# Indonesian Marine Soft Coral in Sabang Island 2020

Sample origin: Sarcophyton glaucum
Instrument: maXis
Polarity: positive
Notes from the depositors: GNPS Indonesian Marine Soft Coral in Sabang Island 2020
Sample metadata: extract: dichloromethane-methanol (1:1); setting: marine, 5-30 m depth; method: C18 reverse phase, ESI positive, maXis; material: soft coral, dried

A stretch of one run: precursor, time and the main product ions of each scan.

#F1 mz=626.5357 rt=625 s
84.9946 <14.1> 99.0125 <3.5> 144.0772 <3.4> 195.1537 <2.1> 297.1913 <4.1>
311.2090 <10.3> 312.2170 <2.3> 323.1863 <11.7> 339.1807 <2.5> 339.2404 <2.2>
341.1993 <3.0> 367.2156 <3.2> 371.2108 <3.8> 557.4468 <2.1> 563.4424 <4.7>
565.4536 <2.4> 623.0303 <12.3> 623.4649 <20.4> 624.0342 <4.6> 624.4678 <12.1>
624.5173 <16.7> 626.5361 <100.0>

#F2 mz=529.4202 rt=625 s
95.0525 <0.6> 109.0341 <0.7> 133.0731 <0.7> 161.0713 <0.5> 242.1801 <0.7>
256.2413 <0.7> 273.1636 <1.1> 275.1845 <0.7> 276.2542 <2.2> 277.2592 <1.0>
283.2497 <1.7> 301.1934 <0.6> 527.2365 <0.7> 527.2814 <0.7> 527.4075 <2.9>
529.4202 <100.0>

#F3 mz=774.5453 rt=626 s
104.0761 <18.1> 120.9377 <16.7> 121.0723 <4.7> 132.0730 <4.9> 163.9845 <42.7>
184.0510 <7.7> 307.2874 <14.9> 428.3666 <4.0> 463.2163 <13.9> 611.5410 <5.7>
612.5445 <4.0> 633.5204 <23.0> 634.5264 <13.0> 731.5015 <63.4> 732.5017 <33.1>
733.5053 <8.2> 771.5754 <12.9> 772.5761 <100.0> 774.5464 <64.6>

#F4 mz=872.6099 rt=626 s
86.0620 <0.8> 104.0760 <17.2> 105.0791 <1.3> 132.0753 <8.7> 133.0763 <1.0>
178.0852 <0.8> 343.1813 <0.8> 371.1758 <0.9> 533.2516 <1.4> 544.3563 <1.4>
545.3650 <0.8> 592.2659 <1.7> 593.2727 <3.8> 594.2799 <1.4> 869.5452 <0.8>
869.6165 <1.1> 869.6923 <0.7> 870.5862 <0.8> 870.7094 <0.8> 872.6091 <100.0>

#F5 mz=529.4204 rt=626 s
95.0536 <0.8> 256.2460 <1.1> 273.1643 <0.5> 276.2534 <1.5> 403.3123 <0.7>
513.4160 <0.6> 527.4048 <1.3> 529.4196 <100.0>

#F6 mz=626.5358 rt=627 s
84.9946 <21.3> 99.0115 <3.0> 109.0711 <2.2> 121.0726 <2.4> 144.0760 <3.3>
209.1708 <2.2> 239.2190 <2.4> 297.1941 <4.7> 311.2108 <12.6> 323.1870 <8.1>
339.2436 <2.9> 341.1988 <2.9> 367.2155 <5.6> 369.2299 <2.5> 563.4434 <7.3>
564.4412 <5.3> 623.0296 <11.7> 623.4640 <41.5> 624.0371 <4.2> 624.4683 <26.1>
624.5163 <14.9> 626.5361 <100.0>

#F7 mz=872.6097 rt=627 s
104.0762 <18.7> 105.0764 <1.0> 132.0745 <9.6> 133.0771 <0.9> 178.0860 <2.3>
343.1761 <1.0> 359.2839 <0.9> 544.3627 <2.9> 592.2737 <0.8> 593.2725 <3.0>
594.2790 <0.9> 685.6223 <0.9> 806.6257 <1.3> 869.5795 <1.0> 870.6125 <1.5>
872.6082 <100.0>

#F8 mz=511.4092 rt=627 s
95.0520 <1.0> 109.0698 <1.1> 121.0730 <1.3> 123.0531 <0.9> 135.0887 <1.4>
139.0861 <1.3> 149.1078 <1.1> 161.0724 <1.0> 238.1635 <11.6> 239.1649 <3.4>
240.1663 <1.3> 254.2330 <2.0> 256.2473 <4.1> 259.1873 <1.1> 270.2333 <1.2>
283.2506 <2.0> 490.4592 <1.0> 508.5761 <7.2> 509.2537 <1.0> 509.3938 <2.3>
509.5760 <3.2> 511.4090 <100.0>

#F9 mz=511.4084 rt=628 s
67.0161 <1.0> 71.0488 <0.9> 81.0368 <1.1> 95.0539 <1.4> 105.0380 <1.0>
107.0579 <1.1> 123.0896 <1.6> 157.0745 <1.2> 159.0950 <1.3> 191.1595 <1.1>
235.1894 <2.8> 238.1636 <16.0> 239.1609 <2.1> 254.2366 <1.2> 256.2477 <3.3>
283.2512 <2.4> 490.4571 <1.3> 508.4754 <1.2> 508.5787 <4.2> 509.3904 <0.9>
509.5756 <2.8> 511.4094 <100.0>

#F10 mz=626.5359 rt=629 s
84.9938 <14.5> 99.0110 <2.0> 109.0722 <1.9> 144.0764 <4.9> 191.1568 <2.1>
209.1734 <1.8> 239.2175 <3.3> 257.2316 <3.1> 297.1947 <3.9> 311.2086 <12.7>
312.2134 <2.6> 367.2120 <3.6> 369.2376 <2.0> 564.4442 <3.1> 565.4575 <3.2>
567.4675 <1.9> 623.0328 <11.2> 623.4655 <23.0> 624.0287 <4.9> 624.4668 <13.0>
624.5170 <11.8> 626.5364 <100.0>

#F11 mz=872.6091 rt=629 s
104.0760 <15.1> 105.0791 <1.1> 132.0739 <7.5> 159.0921 <0.7> 178.0856 <1.2>
533.2489 <0.8> 544.3625 <2.0> 593.2739 <2.2> 594.2745 <1.3> 685.6232 <0.7>
806.6183 <9.2> 807.6160 <3.9> 808.6212 <0.9> 828.6029 <0.7> 869.5602 <0.9>
869.6420 <1.2> 870.6143 <0.9> 872.6094 <100.0>

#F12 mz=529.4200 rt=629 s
81.0365 <8.8> 95.0533 <10.0> 105.0395 <8.1> 107.0558 <9.5> 109.0713 <8.2>
119.0562 <6.1> 121.0733 <6.7> 147.0929 <7.2> 217.1751 <13.2> 235.1892 <20.3>
245.0996 <6.5> 252.2161 <14.1> 294.2299 <9.4> 404.3422 <8.8> 429.3280 <100.0>
430.3316 <27.8> 490.4566 <20.0> 491.4586 <10.9> 511.4120 <6.2> 513.4211 <6.1>
527.4053 <25.2> 529.4222 <73.5>

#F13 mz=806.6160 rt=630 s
803.6239 <0.9> 804.5844 <0.6> 804.6285 <0.6> 806.6156 <100.0>

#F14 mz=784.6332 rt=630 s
247.2253 <4.3> 259.2261 <17.5> 276.2542 <100.0> 277.2572 <23.6> 294.2651 <10.5>
328.3083 <18.8> 329.3120 <5.6> 394.3603 <4.9> 424.3727 <15.0> 425.3743 <4.1>
574.5546 <4.6> 586.5562 <29.6> 587.5581 <16.3> 588.5682 <11.0> 604.5660 <18.5>
605.5692 <9.3> 766.6219 <13.1> 767.6269 <7.0>

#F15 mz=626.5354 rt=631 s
84.9942 <15.6> 144.0749 <3.9> 297.1909 <4.8> 311.2098 <12.9> 312.2139 <2.6>
327.2179 <3.0> 339.2417 <3.1> 367.2152 <11.7> 368.2188 <3.3> 370.2838 <2.6>
563.4442 <4.2> 565.4539 <2.5> 623.0311 <10.0> 623.4644 <62.0> 624.4692 <36.8>
626.5356 <100.0>

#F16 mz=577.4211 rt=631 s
321.1690 <2.1> 323.1872 <0.8> 325.2018 <1.7> 575.4598 <1.7> 577.4212 <100.0>

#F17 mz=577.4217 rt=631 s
163.0515 <0.6> 276.2160 <0.7> 321.1722 <1.0> 323.1859 <1.7> 325.2023 <2.6>
574.4543 <0.6> 575.4120 <0.8> 575.4634 <1.7> 577.4216 <100.0>

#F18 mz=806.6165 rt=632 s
128.1151 <0.5> 195.0793 <0.5> 210.1663 <0.9> 333.1577 <1.3> 469.3546 <0.5>
482.3214 <0.7> 496.3256 <0.5> 499.3363 <0.9> 500.3395 <0.8> 500.3766 <0.5>
637.4663 <0.5> 665.5732 <0.7> 738.5697 <3.7> 739.5731 <1.9> 740.5684 <0.5>
802.6235 <0.7> 803.5128 <0.7> 803.6049 <2.9> 804.5803 <2.3> 804.7050 <1.0>
806.6150 <100.0>

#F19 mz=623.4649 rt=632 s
84.9947 <21.6> 99.0121 <4.9> 311.2088 <15.8> 331.9475 <4.7> 363.2765 <9.6>
364.2811 <13.9> 367.2124 <22.5> 369.2267 <6.8> 393.9634 <7.8> 413.9755 <6.5>
415.9647 <7.6> 455.9833 <7.0> 475.9925 <7.9> 477.9840 <15.7> 540.0041 <40.9>
541.0094 <6.6> 558.0158 <17.9> 563.4387 <9.0> 620.5314 <48.1> 621.4540 <5.0>
621.5346 <13.4> 623.4654 <100.0>

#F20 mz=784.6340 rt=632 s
184.0523 <11.7> 247.2233 <7.9> 259.2242 <20.7> 276.2532 <100.0> 277.2587 <18.4>
278.2534 <6.9> 294.2658 <11.5> 328.3064 <12.9> 329.3114 <8.1> 366.3261 <6.2>
424.3690 <16.6> 425.3729 <8.6> 586.5523 <33.6> 587.5579 <20.4> 588.5739 <9.9>
604.5675 <22.8> 605.5704 <8.1> 766.6172 <10.0> 768.6262 <8.2> 781.5581 <16.0>
781.6085 <15.5> 782.6052 <11.6>

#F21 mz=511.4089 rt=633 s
119.0551 <1.1> 123.0866 <1.4> 139.0851 <1.1> 228.2147 <1.1> 256.2487 <10.6>
256.2849 <2.3> 267.1992 <1.3> 272.2426 <1.1> 274.2614 <1.3> 283.2508 <9.9>
284.2501 <2.0> 284.3152 <1.7> 351.1216 <1.2> 356.3780 <4.4> 368.3439 <1.4>
447.1901 <1.1> 508.5769 <23.2> 509.2612 <2.0> 509.4026 <1.2> 509.5853 <14.3>
511.4078 <100.0>

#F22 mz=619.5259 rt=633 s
289.9294 <3.3> 331.9388 <2.6> 363.2775 <52.1> 364.2807 <8.7> 365.2823 <2.7>
367.2144 <7.8> 373.9557 <2.7> 393.9628 <5.2> 413.9712 <3.5> 415.9696 <3.0>
455.9805 <5.3> 457.9769 <3.8> 475.9910 <5.7> 477.9865 <10.8> 540.0036 <33.6>
541.0090 <2.2> 558.0164 <12.6> 616.4807 <4.1> 617.4735 <8.4> 619.5275 <100.0>

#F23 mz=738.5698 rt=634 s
184.0520 <6.1> 315.1851 <2.9> 357.1942 <1.4> 358.2979 <16.8> 359.2997 <3.4>
361.2668 <3.3> 376.2901 <1.6> 407.2775 <1.7> 408.2845 <4.6> 482.3207 <25.0>
483.3275 <8.6> 484.3280 <2.2> 614.5463 <27.6> 615.5513 <15.6> 616.5517 <2.3>
663.5238 <3.6> 664.5294 <3.7> 665.5357 <2.4> 735.5031 <2.5> 735.5425 <2.4>
736.5648 <3.0> 738.5706 <100.0>

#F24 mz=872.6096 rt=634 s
104.0759 <16.5> 105.0785 <1.4> 109.0695 <0.8> 132.0736 <6.7> 178.0898 <0.8>
305.0903 <0.9> 343.1805 <0.9> 355.1776 <0.8> 533.2513 <1.7> 544.3629 <1.6>
591.2535 <0.9> 592.2656 <1.0> 593.2780 <6.1> 594.2800 <2.9> 806.6277 <2.5>
807.6224 <1.4> 868.6284 <0.8> 869.5555 <2.0> 869.6151 <1.9> 870.5615 <2.0>
870.6255 <2.7> 872.6081 <100.0>

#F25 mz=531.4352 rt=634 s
275.1832 <5.6> 429.3271 <13.7> 511.4084 <32.3> 512.4085 <11.5> 529.4199 <100.0>
531.4339 <61.7>

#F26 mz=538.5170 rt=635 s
252.2531 <10.4> 264.2535 <100.0> 265.2563 <21.4> 282.2652 <16.0>

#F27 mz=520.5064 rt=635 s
252.2517 <11.2> 264.2534 <100.0> 265.2573 <21.4> 282.2656 <15.8> 283.2688 <4.0>

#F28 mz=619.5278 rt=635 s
289.9272 <2.0> 335.2455 <2.9> 351.9482 <2.5> 361.2246 <3.0> 363.2783 <37.5>
364.2803 <8.4> 367.2133 <4.6> 393.9601 <5.8> 395.9548 <2.1> 413.9662 <2.3>
455.9802 <4.6> 475.9913 <5.2> 477.9870 <8.7> 540.0052 <24.6> 541.0031 <2.0>
557.4556 <4.4> 558.0136 <7.8> 560.4975 <2.7> 563.4401 <2.6> 616.4955 <3.9>
617.4797 <16.0> 619.5264 <100.0>

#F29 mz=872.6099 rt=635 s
104.0760 <17.4> 105.0801 <1.3> 132.0746 <5.6> 178.0868 <1.2> 341.1875 <0.9>
343.1775 <1.3> 533.2499 <1.6> 534.2559 <1.3> 544.3650 <1.6> 591.2647 <1.1>
592.2696 <2.7> 593.2709 <5.1> 594.2834 <1.5> 806.6102 <3.5> 807.6179 <1.9>
869.5612 <1.9> 869.6272 <2.0> 869.6830 <1.3> 869.7538 <1.1> 870.5699 <2.3>
870.6331 <2.5> 872.6111 <100.0>

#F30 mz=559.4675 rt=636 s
135.0892 <1.7> 159.0919 <2.2> 173.1097 <1.7> 175.0866 <2.0> 201.1420 <1.4>
302.2716 <2.9> 303.1835 <1.5> 303.2202 <1.5> 328.2213 <2.4> 430.3374 <2.5>
431.3370 <1.5> 435.3364 <2.6> 556.4474 <2.2> 557.4523 <33.7> 559.4672 <100.0>

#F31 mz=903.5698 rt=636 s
503.2415 <11.9> 521.2531 <7.7> 537.2491 <18.5> 538.2550 <41.6> 539.2577 <13.4>
565.2431 <34.4> 566.2466 <15.0> 581.2747 <12.5> 582.2771 <4.0> 606.2448 <6.0>
607.2536 <24.0> 608.2581 <7.5> 624.2562 <11.8> 625.2661 <99.9> 626.2691 <44.3>
627.2729 <8.4> 799.5608 <4.2> 885.5574 <27.0> 886.5656 <19.3> 887.5673 <6.9>
903.5692 <100.0>

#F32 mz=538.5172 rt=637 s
252.2528 <7.0> 264.2533 <100.0> 265.2567 <19.7> 282.2657 <12.6>

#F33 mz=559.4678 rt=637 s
175.0874 <2.6> 303.1811 <3.1> 430.3359 <4.0> 431.3428 <3.2> 435.3374 <3.3>
556.4451 <2.3> 557.4522 <47.8> 559.4680 <100.0>

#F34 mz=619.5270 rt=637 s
269.9225 <2.9> 289.9234 <2.2> 331.9417 <4.0> 335.2450 <5.6> 351.9502 <3.8>
363.2779 <47.1> 364.2784 <9.5> 393.9645 <5.2> 413.9681 <2.7> 415.9669 <5.4>
455.9802 <6.7> 457.9814 <2.7> 475.9910 <5.2> 477.9854 <11.4> 495.9912 <2.1>
540.0040 <30.1> 557.4517 <2.8> 558.0161 <10.0> 558.4628 <2.5> 616.4952 <4.7>
617.5049 <8.2> 619.5270 <100.0>

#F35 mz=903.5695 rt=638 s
503.2390 <12.0> 504.2430 <4.4> 521.2513 <5.5> 537.2480 <19.0> 538.2552 <38.8>
539.2587 <14.8> 565.2429 <32.2> 566.2456 <15.8> 581.2767 <12.1> 606.2492 <4.9>
607.2552 <20.5> 608.2559 <7.6> 624.2563 <10.4> 625.2657 <100.0> 626.2702 <44.2>
627.2725 <8.2> 885.5577 <25.9> 886.5629 <16.9> 887.5714 <4.3> 903.5684 <93.9>

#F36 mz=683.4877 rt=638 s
235.1119 <4.7> 323.2238 <4.3> 339.2189 <12.6> 360.2778 <9.5> 383.2462 <25.8>
384.2518 <4.6> 399.2443 <92.4> 400.2472 <21.1> 424.2810 <19.5> 425.2792 <5.5>
427.2390 <6.3> 445.2475 <5.5> 616.5318 <10.7> 617.5322 <9.1> 623.4660 <5.3>
680.5277 <54.5> 681.5319 <35.0> 683.4888 <100.0>

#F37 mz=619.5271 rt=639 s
331.9426 <5.6> 335.2447 <8.3> 351.9489 <3.6> 353.9437 <3.9> 363.2789 <37.0>
364.2802 <8.3> 365.2934 <3.5> 373.9591 <2.8> 393.9600 <4.4> 413.9724 <4.5>
415.9669 <5.6> 455.9828 <8.0> 475.9869 <8.1> 477.9857 <12.8> 540.0040 <33.1>
541.0031 <2.5> 558.0141 <11.4> 559.0167 <3.3> 563.4486 <2.9> 616.4989 <13.8>
617.5006 <10.6> 619.5290 <100.0>

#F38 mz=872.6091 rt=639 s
86.0617 <1.3> 104.0758 <14.9> 131.0588 <0.8> 132.0753 <6.8> 133.0762 <1.7>
178.0844 <1.5> 331.2520 <0.8> 333.1566 <0.8> 341.2010 <1.1> 533.2537 <2.2>
544.3563 <1.3> 591.2560 <5.8> 592.2667 <3.3> 593.2727 <8.7> 594.2788 <2.1>
806.6194 <1.1> 807.6214 <1.1> 869.5615 <5.7> 869.6330 <3.4> 870.5689 <5.6>
870.6669 <2.1> 872.6094 <100.0>

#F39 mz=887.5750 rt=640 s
531.2361 <7.8> 548.2405 <6.4> 549.2482 <13.7> 550.2497 <5.2> 559.2311 <4.2>
591.2607 <55.9> 592.2617 <25.0> 593.2688 <4.6> 608.2646 <27.8> 609.2705 <100.0>
610.2736 <40.9> 611.2766 <7.7> 885.5557 <10.7> 887.5738 <71.6>

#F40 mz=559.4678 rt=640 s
196.0732 <7.1> 302.2679 <6.5> 556.4561 <3.8> 557.4520 <87.5> 559.4678 <100.0>

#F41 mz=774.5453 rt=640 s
104.0755 <19.5> 120.9367 <15.2> 132.0740 <13.1> 145.9713 <6.5> 163.9844 <32.5>
307.2877 <14.4> 463.2139 <11.2> 464.2228 <4.8> 611.5406 <8.7> 633.5235 <21.4>
634.5317 <7.9> 635.5267 <4.2> 731.5008 <46.9> 732.5013 <27.6> 733.5159 <9.1>
771.5676 <16.0> 771.6185 <8.0> 772.5743 <100.0> 774.5472 <57.3>

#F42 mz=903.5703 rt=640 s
503.2403 <15.4> 521.2497 <8.1> 537.2471 <20.8> 538.2550 <31.6> 539.2573 <6.0>
565.2457 <37.0> 566.2485 <14.0> 581.2726 <9.6> 591.2621 <8.9> 606.2513 <6.6>
607.2559 <21.2> 609.2709 <6.9> 624.2604 <7.8> 625.2651 <96.0> 626.2693 <44.0>
627.2709 <13.2> 630.2319 <4.4> 885.5548 <27.0> 886.5616 <21.3> 887.5630 <4.7>
901.6705 <7.4> 903.5715 <100.0>

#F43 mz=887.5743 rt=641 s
531.2386 <11.1> 532.2394 <5.4> 548.2397 <5.2> 549.2465 <14.1> 550.2535 <4.5>
559.2327 <11.4> 591.2592 <100.0> 592.2621 <40.4> 593.2649 <9.3> 608.2633 <25.0>
609.2698 <86.2> 610.2736 <34.8> 611.2775 <7.1> 869.5612 <10.0> 870.5670 <7.1>
887.5734 <47.3>

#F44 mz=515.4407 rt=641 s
95.0492 <5.4> 109.0713 <4.0> 147.0921 <3.9> 161.1049 <5.3> 175.0529 <3.8>
256.2465 <10.2> 262.2416 <3.4> 274.2568 <3.9> 280.2456 <5.4> 283.2503 <17.7>
284.2501 <4.7> 325.1669 <3.7> 466.4540 <3.9> 512.4993 <15.4> 513.2229 <3.8>
513.4252 <78.7> 513.5034 <4.9> 515.4396 <100.0>

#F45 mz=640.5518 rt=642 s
84.9943 <21.2> 109.0357 <2.1> 109.0707 <3.2> 112.0451 <2.7> 135.0911 <2.8>
144.0751 <4.3> 149.1080 <3.2> 151.1252 <2.5> 177.1430 <5.3> 195.1518 <4.0>
267.2550 <3.2> 285.2645 <6.5> 295.1758 <5.7> 297.1928 <22.3> 298.1991 <3.8>
325.1996 <3.5> 385.2236 <4.0> 520.5082 <2.7> 581.4515 <2.3> 637.4805 <3.6>
638.5359 <50.0> 640.5501 <100.0>

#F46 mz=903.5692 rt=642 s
503.2419 <11.2> 521.2539 <6.3> 522.2541 <4.8> 537.2499 <18.3> 538.2532 <29.4>
539.2579 <11.6> 565.2427 <23.0> 566.2468 <13.1> 567.2474 <4.9> 581.2744 <12.8>
591.2593 <8.2> 607.2579 <20.7> 608.2592 <6.3> 624.2570 <10.7> 625.2648 <97.0>
626.2676 <33.4> 627.2722 <12.1> 630.2328 <5.5> 885.5563 <24.2> 886.5615 <20.0>
887.5609 <6.3> 903.5681 <100.0>

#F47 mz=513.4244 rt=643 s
209.0634 <0.6> 256.2462 <2.7> 283.2515 <1.8> 284.2478 <0.6> 356.3786 <1.7>
510.1978 <0.7> 510.5838 <1.0> 511.2877 <0.6> 511.4037 <1.2> 513.4238 <100.0>

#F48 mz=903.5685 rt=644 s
503.2418 <6.8> 504.2437 <4.6> 520.2457 <4.6> 521.2499 <10.6> 537.2474 <12.8>
538.2533 <30.8> 539.2598 <7.8> 565.2411 <31.1> 566.2465 <10.9> 581.2692 <10.0>
582.2804 <4.4> 593.2769 <4.7> 607.2551 <17.8> 608.2618 <9.2> 624.2599 <12.2>
625.2639 <99.7> 626.2685 <43.4> 627.2709 <11.1> 885.5551 <25.8> 886.5576 <18.3>
887.5616 <7.9> 903.5695 <100.0>

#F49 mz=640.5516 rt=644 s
84.9937 <15.8> 95.0538 <2.2> 109.0722 <4.5> 112.0452 <3.2> 144.0753 <5.0>
151.1224 <2.2> 157.0245 <2.9> 177.1386 <4.9> 193.1396 <3.1> 195.1543 <8.3>
267.2552 <2.4> 285.2626 <3.8> 295.1789 <4.8> 297.1924 <20.4> 298.1956 <3.0>
356.2659 <2.3> 502.4948 <2.9> 579.4695 <2.6> 637.4719 <3.1> 637.5231 <3.6>
638.5374 <42.6> 640.5490 <100.0>

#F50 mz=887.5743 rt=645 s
531.2380 <12.6> 549.2452 <9.4> 559.2324 <7.6> 591.2589 <100.0> 592.2628 <49.6>
593.2654 <10.2> 608.2626 <16.0> 609.2697 <57.2> 610.2736 <20.3> 869.5629 <12.8>
870.5689 <8.1> 887.5722 <31.2>

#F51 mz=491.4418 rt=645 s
81.0346 <4.7> 85.0663 <16.3> 91.0204 <4.8> 95.0531 <14.6> 96.0556 <5.2>
107.0545 <12.0> 109.0712 <8.0> 113.0664 <47.1> 121.0721 <6.3> 123.0885 <7.8>
133.0744 <9.7> 141.1010 <10.4> 147.0917 <4.9> 165.1041 <44.4> 166.1081 <7.5>
167.1219 <6.6> 179.1190 <7.1> 217.1764 <20.9> 235.1885 <48.4> 236.1910 <4.9>
253.1994 <100.0> 254.2043 <17.6>

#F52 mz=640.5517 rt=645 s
81.0355 <2.3> 83.0512 <1.6> 84.9940 <13.5> 111.0866 <2.7> 112.0457 <4.5>
121.0713 <1.6> 144.0752 <5.4> 151.1220 <3.0> 153.1380 <1.6> 177.1406 <5.0>
193.1367 <2.8> 195.1535 <6.4> 267.2538 <3.4> 285.2623 <3.6> 295.1765 <6.2>
297.1922 <24.0> 298.1933 <2.6> 513.4213 <1.9> 637.4739 <3.4> 638.5344 <37.8>
640.5500 <100.0>

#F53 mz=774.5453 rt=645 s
104.0765 <11.9> 120.9377 <11.9> 132.0753 <13.5> 145.9703 <4.2> 163.9844 <31.7>
307.2853 <8.1> 463.2150 <11.5> 464.2206 <4.7> 611.5385 <5.4> 633.5217 <17.5>
634.5284 <8.3> 635.5345 <4.9> 731.5016 <54.8> 732.5043 <30.0> 733.5121 <7.0>
771.5729 <12.3> 772.0766 <4.0> 772.5758 <100.0> 774.5478 <44.6>

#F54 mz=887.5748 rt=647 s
531.2370 <9.6> 549.2476 <7.4> 559.2321 <8.0> 591.2595 <100.0> 592.2631 <40.8>
593.2648 <8.4> 608.2614 <13.3> 609.2698 <48.6> 610.2726 <18.6> 611.2763 <4.1>
869.5606 <11.5> 870.5666 <7.8> 885.5564 <4.4> 887.5736 <29.8>

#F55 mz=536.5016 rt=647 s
85.0657 <10.0> 107.0566 <5.7> 113.0665 <20.6> 119.0560 <6.4> 123.0883 <7.4>
133.0782 <6.7> 165.1034 <19.9> 217.1842 <6.5> 235.1883 <32.5> 253.1997 <100.0>
254.2067 <10.4> 256.2483 <6.2> 264.2545 <5.0> 280.2448 <10.8> 282.2627 <12.2>
283.2688 <5.5> 299.2924 <6.2> 445.3651 <5.1> 491.4375 <11.9> 492.4507 <5.3>
533.4525 <19.3> 534.4588 <11.0>

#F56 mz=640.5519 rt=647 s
84.9942 <13.5> 95.0531 <2.5> 97.0678 <1.3> 109.0702 <2.2> 111.0859 <1.5>
112.0447 <1.6> 144.0749 <1.8> 151.1241 <1.9> 171.0428 <1.5> 177.1409 <4.9>
193.1380 <1.6> 195.1527 <3.8> 196.1588 <1.4> 267.2532 <3.2> 285.2639 <3.0>
295.1762 <4.8> 297.1924 <21.6> 298.1966 <2.6> 356.2742 <1.8> 637.4911 <2.4>
638.5369 <31.0> 640.5510 <100.0>

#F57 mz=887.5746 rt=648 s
531.2371 <10.0> 532.2407 <4.1> 549.2471 <7.5> 559.2326 <7.4> 591.2598 <100.0>
592.2628 <41.9> 593.2669 <9.0> 608.2631 <14.1> 609.2703 <48.1> 610.2747 <19.4>
869.5647 <11.1> 870.5682 <7.3> 885.5586 <8.0> 887.5746 <25.9>

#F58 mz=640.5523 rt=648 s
84.9943 <20.5> 85.9978 <1.6> 95.0530 <2.6> 97.0697 <2.5> 109.0701 <2.5>
111.0894 <1.7> 121.0725 <1.7> 135.0905 <1.5> 144.0752 <3.3> 151.1228 <2.2>
177.1414 <4.9> 193.1358 <1.9> 195.1535 <6.9> 267.2553 <2.7> 285.2640 <5.3>
295.1790 <6.2> 297.1930 <23.3> 298.1952 <4.7> 356.2726 <2.5> 637.4933 <3.2>
638.5382 <30.6> 640.5525 <100.0>

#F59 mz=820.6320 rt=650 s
184.0499 <1.9> 349.1543 <0.6> 390.3268 <0.6> 391.2898 <0.6> 513.4200 <0.5>
640.5623 <0.5> 715.5684 <0.6> 753.5587 <1.2> 803.6212 <0.6> 816.6442 <0.5>
817.6031 <3.7> 818.6061 <3.1> 820.6328 <100.0>

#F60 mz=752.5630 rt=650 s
91.0203 <6.7> 95.0529 <4.9> 105.0396 <6.0> 119.0561 <7.8> 129.0264 <4.4>
133.0739 <4.1> 135.0903 <4.5> 149.1083 <4.1> 171.0939 <4.0> 203.1595 <7.7>
269.2089 <5.1> 294.3027 <5.6> 307.2849 <7.3> 361.2637 <100.0> 362.2668 <29.3>
392.2851 <23.1> 393.2875 <10.0> 611.5389 <8.9> 749.5828 <6.5> 750.5920 <5.7>
752.5706 <4.5>

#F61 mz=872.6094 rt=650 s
104.0755 <14.6> 132.0749 <8.1> 178.0861 <2.4> 533.2521 <17.2> 534.2604 <6.1>
535.2562 <2.2> 544.3636 <2.7> 591.2582 <28.4> 592.2650 <28.1> 593.2742 <50.6>
594.2772 <16.0> 595.2816 <3.9> 869.5652 <40.8> 870.5669 <30.5> 872.6044 <100.0>

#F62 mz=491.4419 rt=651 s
85.0678 <4.0> 95.0163 <5.2> 95.0524 <5.6> 113.0665 <5.2> 123.0870 <4.9>
133.0730 <4.8> 147.0907 <4.7> 151.0863 <10.9> 165.1035 <26.2> 179.1206 <7.7>
235.1884 <100.0> 236.1915 <18.0> 253.2000 <15.7>

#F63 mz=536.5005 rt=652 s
95.0530 <20.5> 113.0666 <10.1> 149.1084 <8.3> 165.1042 <17.1> 179.1202 <9.6>
235.1888 <41.5> 236.1905 <23.3> 249.1684 <7.8> 253.1995 <32.2> 256.2493 <16.5>
264.2535 <18.5> 266.2701 <28.6> 278.2652 <9.9> 280.1973 <8.1> 280.2475 <9.9>
282.2682 <25.4> 283.1879 <7.6> 284.2802 <17.4> 302.2959 <10.0> 522.5210 <32.7>
533.4485 <100.0> 534.4545 <78.9>
